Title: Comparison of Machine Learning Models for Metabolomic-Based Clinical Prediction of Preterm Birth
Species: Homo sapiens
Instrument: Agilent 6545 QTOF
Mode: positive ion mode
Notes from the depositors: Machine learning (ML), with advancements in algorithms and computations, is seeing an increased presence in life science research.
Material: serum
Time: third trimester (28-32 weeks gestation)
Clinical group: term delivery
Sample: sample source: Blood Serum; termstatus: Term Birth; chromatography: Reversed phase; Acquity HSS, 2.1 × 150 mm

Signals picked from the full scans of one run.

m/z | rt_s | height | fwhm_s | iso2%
114.091 | 162 | 8.4e2 | 8 | -
90.091 | 163 | 1.5e3 | 7 | -
193.066 | 163 | 3.8e2 | 3 | -
231.084 | 164 | 1.1e3 | 9 | -
187.094 | 165 | 6.8e2 | 6 | -
193.047 | 165 | 5.5e2 | 6 | -
180.101 | 165 | 4.1e2 | 5 | -
186.074 | 165 | 5.3e2 | 4 | -
319.098 | 166 | 8.9e2 | 5 | -
139.075 | 166 | 7.1e2 | 5 | -
165.052 | 167 | 4.4e2 | 11 | -
205.044 | 167 | 1.6e3 | 4 | -
233.099 | 167 | 6.3e2 | 35 | -
219.113 | 167 | 4.5e2 | 2 | -
120.531 | 167 | 7.1e2 | 4 | -
169.083 | 168 | 4.8e2 | 10 | -
224.127 | 168 | 7.8e2 | 7 | -
137.019 | 168 | 4.1e2 | 19 | -
334.172 | 168 | 8.0e2 | 4 | -
164.068 | 169 | 7.7e2 | 6 | -
185.042 | 169 | 1.0e3 | 4 | -
241.104 | 169 | 4.1e2 | 8 | -
321.141 | 169 | 1.0e3 | 4 | -
216.122 | 170 | 8.0e2 | 4 | -
239.088 | 170 | 4.4e2 | 7 | -
320.156 | 170 | 8.1e2 | 4 | -
181.094 | 170 | 6.9e2 | 12 | -
145.035 | 170 | 7.1e2 | 161 | -
299.159 | 170 | 5.9e2 | 4 | -
154.047 | 171 | 7.7e2 | 4 | -
218.174 | 171 | 5.4e2 | 4 | -
224.090 | 171 | 4.9e2 | 11 | -
240.084 | 171 | 4.4e2 | 5 | -
207.088 | 172 | 1.9e3 | 5 | -
245.099 | 172 | 2.2e3 | 6 | -
194.117 | 172 | 5.5e2 | 15 | -
81.520 | 172 | 1.5e3 | 166 | -
215.089 | 172 | 1.4e3 | 5 | -
171.063 | 173 | 2.0e3 | 4 | -
123.092 | 173 | 9.4e2 | 24 | -
170.079 | 173 | 5.8e2 | 6 | -
197.078 | 173 | 1.7e3 | 4 | -
167.013 | 173 | 5.4e2 | 83 | -
130.065 | 173 | 5.1e2 | 9 | -
167.067 | 173 | 2.3e3 | 4 | -
211.093 | 174 | 1.9e3 | 4 | -
201.073 | 174 | 1.5e3 | 5 | -
226.104 | 174 | 7.5e2 | 4 | -
212.128 | 174 | 6.6e2 | 4 | -
289.125 | 174 | 6.1e2 | 5 | -
206.102 | 174 | 4.9e2 | 3 | -
167.089 | 174 | 4.0e2 | 4 | -
228.084 | 174 | 9.2e2 | 3 | -
259.076 | 175 | 4.9e2 | 4 | -
211.058 | 175 | 5.6e2 | 6 | -
302.147 | 175 | 5.4e2 | 3 | -
235.070 | 175 | 3.8e2 | 2 | -
184.169 | 176 | 2.1e3 | 4 | -
102.091 | 177 | 6.7e2 | 5 | -
219.053 | 177 | 1.2e3 | 4 | -
125.025 | 177 | 4.1e2 | 2 | -
233.076 | 177 | 6.3e2 | 4 | -
379.710 | 177 | 5.2e2 | 4 | -
107.541 | 177 | 5.2e2 | 3 | -
296.064 | 178 | 7.8e2 | 4 | -
117.540 | 178 | 5.9e2 | 4 | -
264.613 | 178 | 4.8e2 | 3 | -
212.149 | 178 | 4.6e2 | 6 | -
164.068 | 178 | 7.3e2 | 5 | -
273.093 | 179 | 1.2e3 | 5 | -
181.047 | 179 | 1.1e3 | 5 | -
138.052 | 179 | 1.2e3 | 5 | -
180.063 | 179 | 1.1e3 | 10 | -
255.083 | 179 | 9.9e2 | 6 | -
156.102 | 179 | 4.8e2 | 5 | -
116.070 | 179 | 6.9e2 | 5 | -
228.120 | 180 | 1.3e3 | 4 | -
242.100 | 180 | 8.0e2 | 5 | -
155.068 | 180 | 4.6e2 | 12 | -
195.062 | 180 | 1.4e3 | 6 | -
212.128 | 180 | 5.3e2 | 5 | -
231.084 | 181 | 1.9e3 | 3 | -
223.057 | 181 | 8.8e2 | 4 | -
122.097 | 181 | 4.6e2 | 26 | -
88.509 | 181 | 4.1e2 | 52 | -
245.099 | 181 | 2.1e3 | 7 | -
249.159 | 181 | 6.1e2 | 6 | -
437.310 | 181 | 5.0e2 | 3 | -
143.070 | 181 | 4.1e2 | 3 | -
178.122 | 181 | 5.8e2 | 22 | -
249.064 | 181 | 4.9e2 | 4 | -
289.125 | 182 | 8.6e2 | 5 | -
121.521 | 182 | 5.0e2 | 3 | -
173.078 | 183 | 1.3e3 | 5 | -
240.142 | 183 | 1.0e3 | 5 | -
203.088 | 183 | 6.8e2 | 8 | -
167.067 | 184 | 1.5e3 | 4 | -
257.148 | 184 | 8.0e2 | 4 | -
168.063 | 184 | 2.5e3 | 5 | -
192.063 | 184 | 1.1e3 | 5 | -
